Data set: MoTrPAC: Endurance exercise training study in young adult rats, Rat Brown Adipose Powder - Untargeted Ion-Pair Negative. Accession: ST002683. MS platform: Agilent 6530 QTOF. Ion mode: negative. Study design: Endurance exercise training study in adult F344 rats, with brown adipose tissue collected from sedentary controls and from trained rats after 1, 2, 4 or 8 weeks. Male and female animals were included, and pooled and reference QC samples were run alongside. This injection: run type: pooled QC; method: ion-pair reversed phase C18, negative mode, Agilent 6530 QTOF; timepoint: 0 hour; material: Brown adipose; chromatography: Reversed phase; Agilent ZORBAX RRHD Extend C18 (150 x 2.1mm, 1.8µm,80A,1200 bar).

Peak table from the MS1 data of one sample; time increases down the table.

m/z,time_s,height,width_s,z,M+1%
504.217,965,2.6e3,7,1,24
630.389,965,2.3e3,5,1,30
507.192,965,2.3e3,7,-,-
496.306,965,1.9e3,57,-,-
501.243,965,1.9e3,7,-,-
549.343,966,6.1e3,6,1,42
923.865,966,2.4e3,7,1,47
528.475,966,2.3e3,5,-,-
634.321,966,2.2e3,6,-,-
434.169,967,2.7e3,7,-,-
611.368,968,5.0e3,7,-,-
669.462,970,3.6e3,3,-,-
732.454,970,3.4e3,6,1,50
313.172,970,1.9e3,13,-,-
854.629,970,1.9e3,6,-,-
413.267,971,7.0e3,6,1,33
939.741,971,2.8e3,4,1,48
717.506,971,2.8e3,5,-,-
460.184,971,2.4e3,10,1,43
495.302,971,2.2e3,36,-,-
889.590,971,1.9e3,8,1,66
720.480,971,1.8e3,5,-,-
889.725,972,6.9e3,5,1,64
611.544,972,4.6e3,9,1,57
752.468,972,2.5e3,5,1,73
821.034,972,2.5e3,41,-,-
949.881,972,2.2e3,9,1,67
621.557,972,1.9e3,4,-,-
749.492,972,1.8e3,6,-,-
535.411,972,1.8e3,7,-,-
530.232,973,3.7e3,7,-,-
527.258,973,2.7e3,6,-,-
536.181,973,2.2e3,7,-,-
906.012,973,2.0e3,31,-,-
381.174,973,1.7e3,5,-,-
533.207,974,3.1e3,8,1,33
953.041,976,4.0e3,46,-,-
1039.233,976,2.3e3,24,-,-
719.247,977,6.6e3,7,1,25
804.225,977,6.3e3,5,1,22
